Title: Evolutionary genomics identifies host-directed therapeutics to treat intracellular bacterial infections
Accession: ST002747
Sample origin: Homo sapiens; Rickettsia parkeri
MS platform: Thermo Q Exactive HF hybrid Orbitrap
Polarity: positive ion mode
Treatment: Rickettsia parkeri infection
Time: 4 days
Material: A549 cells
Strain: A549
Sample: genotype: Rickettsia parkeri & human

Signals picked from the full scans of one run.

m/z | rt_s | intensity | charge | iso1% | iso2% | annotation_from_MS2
246.170 | 316 | 1.5e7 | 1 | 14 | 1 |
529.399 | 316 | 6.5e6 | 1 | 30 | 5 | C32H53N2O4+
522.355 | 316 | 5.0e6 | 1 | 27 | - | LPC 18:1, C26H52NO7P [M+H]+
90.055 | 318 | 5.6e6 | - | - | - |
112.112 | 320 | 2.9e6 | - | - | - | C7H14N+
496.340 | 320 | 2.0e7 | 1 | 27 | 5 | LPC 16:0, C24H50NO7P [M+H]+
233.149 | 321 | 8.0e6 | 1 | 11 | - |
158.027 | 323 | 3.2e6 | - | - | - |
482.360 | 324 | 7.5e6 | 1 | 28 | 5 | LPC O-16:0, C24H52NO6P [M+H]+
191.048 | 326 | 3.8e7 | 1 | 6 | - | C6H11N2O3S+
74.096 | 326 | 5.3e6 | - | - | - |
202.180 | 326 | 2.1e7 | 1 | 11 | 1 | 4-Hydroxy-1-(2-hydroxyethyl)-2,2,6,6-tetramethylpiperidine, C11H23NO2 [M+H]+
85.132 | 327 | 1.4e7 | - | - | - |
85.132 | 329 | 5.6e7 | - | - | - |
496.340 | 332 | 4.4e6 | 1 | 30 | 4 | LPC 16:0, C24H50NO7P [M+H]+
76.076 | 332 | 2.9e6 | 1 | 4 | - |
85.132 | 334 | 1.6e7 | - | - | - |
482.360 | 335 | 3.1e6 | 1 | 27 | 5 |
118.065 | 339 | 5.1e6 | - | - | - |
90.091 | 340 | 9.8e6 | 1 | 5 | - |
120.066 | 340 | 9.6e6 | - | - | - |
232.154 | 341 | 2.7e7 | 1 | 12 | 1 | C11H22NO4+
118.065 | 341 | 5.0e6 | - | - | - |
74.096 | 343 | 2.9e6 | - | - | - |
219.134 | 345 | 6.2e6 | - | - | - |
118.065 | 346 | 4.7e6 | - | - | - |
118.065 | 348 | 4.7e6 | - | - | - |
762.527 | 349 | 3.3e6 | 1 | 47 | 11 | PS 34:1, C40H76NO10P [M+H]+
161.092 | 350 | 8.8e6 | 1 | 6 | - | C6H13N2O3+
118.065 | 351 | 4.9e6 | - | - | - |
74.060 | 352 | 5.3e6 | 1 | 4 | - |
74.060 | 353 | 5.7e6 | 1 | 3 | - |
118.065 | 354 | 5.2e6 | - | - | - |
147.076 | 354 | 5.3e6 | 1 | 6 | - |
118.065 | 359 | 5.0e6 | - | - | - |
161.092 | 360 | 1.4e7 | 1 | 7 | 1 | C6H13N2O3+
144.065 | 360 | 4.4e6 | 1 | 7 | - | C6H10NO3+
118.065 | 361 | 5.6e6 | - | - | - |
106.086 | 361 | 1.1e7 | 1 | 4 | 1 | C4H12NO2+
245.186 | 362 | 2.2e7 | 1 | 13 | 1 |
137.046 | 368 | 1.1e7 | - | - | - |
140.090 | 368 | 8.8e6 | - | - | - |
90.091 | 368 | 5.2e6 | - | - | - | C4H12NO+
118.065 | 369 | 5.2e6 | - | - | - |
158.027 | 369 | 3.1e6 | - | - | - |
137.046 | 369 | 1.5e7 | 1 | 5 | - |
279.170 | 371 | 4.3e6 | 1 | 19 | - |
60.056 | 372 | 1.6e7 | - | - | - |
137.071 | 372 | 9.3e8 | 1 | 8 | - | 1-Methylnicotinamide, C7H9N2O [M]+
140.090 | 372 | 4.9e7 | 1 | 7 | - |
221.170 | 373 | 2.1e7 | 2 | 22 | - |
243.183 | 373 | 6.6e6 | 2 | 38 | - |
138.068 | 373 | 6.4e6 | 1 | 7 | - |
60.056 | 373 | 2.4e7 | - | - | - |
199.157 | 374 | 6.4e6 | 2 | 25 | - |
60.056 | 374 | 4.2e7 | - | - | - |
137.077 | 374 | 4.5e6 | - | - | - |
60.056 | 375 | 5.5e7 | 1 | 1 | - |
328.136 | 375 | 4.8e6 | 1 | 10 | - |
218.139 | 378 | 1.2e8 | 1 | 11 | 1 |
137.046 | 379 | 3.4e7 | 1 | 5 | - |
269.088 | 379 | 1.9e7 | 1 | 11 | 1 |
170.092 | 380 | 8.0e6 | 1 | 7 | - | Histidine methyl ester, C7H11N3O2 [M+H]+
76.076 | 380 | 6.1e6 | - | - | - |
291.070 | 380 | 5.7e6 | - | - | - |
118.065 | 382 | 5.1e6 | - | - | - |
524.298 | 384 | 6.1e6 | 1 | 28 | - | C24H47NO9P+
714.450 | 384 | 6.0e6 | 1 | 30 | 8 |
203.103 | 384 | 4.1e6 | 1 | 8 | - | C8H15N2O4+
118.065 | 386 | 5.2e6 | - | - | - |
526.314 | 387 | 1.0e7 | - | - | - |
152.057 | 388 | 1.9e7 | 1 | 5 | - | guanine, C5H5N5O [M+H]+
496.267 | 388 | 3.0e6 | 1 | 24 | - | C22H43NO9P+
160.133 | 388 | 2.2e7 | - | - | - | C8H18NO2+
160.133 | 390 | 3.0e7 | 1 | 8 | - | C8H18NO2+
231.170 | 390 | 4.8e7 | 1 | 13 | 1 | C11H23N2O3+
118.065 | 391 | 4.8e6 | 1 | 12 | - |
601.334 | 392 | 7.8e6 | 1 | 30 | 7 |
618.361 | 392 | 3.1e6 | 1 | 30 | 7 |
583.324 | 392 | 2.9e6 | 1 | 32 | 5 |
265.155 | 393 | 7.4e6 | 1 | 16 | 1 | Valylphenylalanine, C14H20N2O3 [M+H]+
230.186 | 394 | 3.0e7 | 1 | 12 | 1 |
713.067 | 403 | 5.5e6 | 1 | 11 | 81 |
711.070 | 403 | 4.8e6 | 1 | 11 | - |
205.097 | 408 | 4.4e6 | 1 | 13 | - | Tryptophan, C11H12N2O2 [M+H]+
210.129 | 409 | 3.6e6 | 1 | 13 | - |
166.086 | 410 | 8.0e6 | 1 | 10 | - | C9H12NO2+
114.893 | 410 | 6.8e6 | - | - | - |
174.136 | 411 | 5.7e6 | 1 | 10 | - |
112.896 | 412 | 2.3e7 | - | - | - |
132.102 | 419 | 4.8e7 | 1 | 7 | - | C6H14NO2+
86.096 | 419 | 7.5e6 | 1 | 6 | - | C5H12N+
118.065 | 420 | 3.7e6 | - | - | - |
112.896 | 421 | 3.4e6 | - | - | - |
204.123 | 421 | 3.3e8 | 1 | 10 | 1 | Acetylcarnitine, C9H17NO4 [M+H]+
207.142 | 421 | 6.0e7 | 1 | 9 | 1 |
178.086 | 421 | 3.0e6 | 1 | 10 | - | C10H12NO2+
144.102 | 424 | 5.2e6 | 1 | 8 | - |
262.165 | 425 | 6.1e6 | 1 | 13 | - | CAR 5:0;O, C12H23NO5 [M+H]+
144.982 | 427 | 4.1e6 | 1 | 4 | 44 |
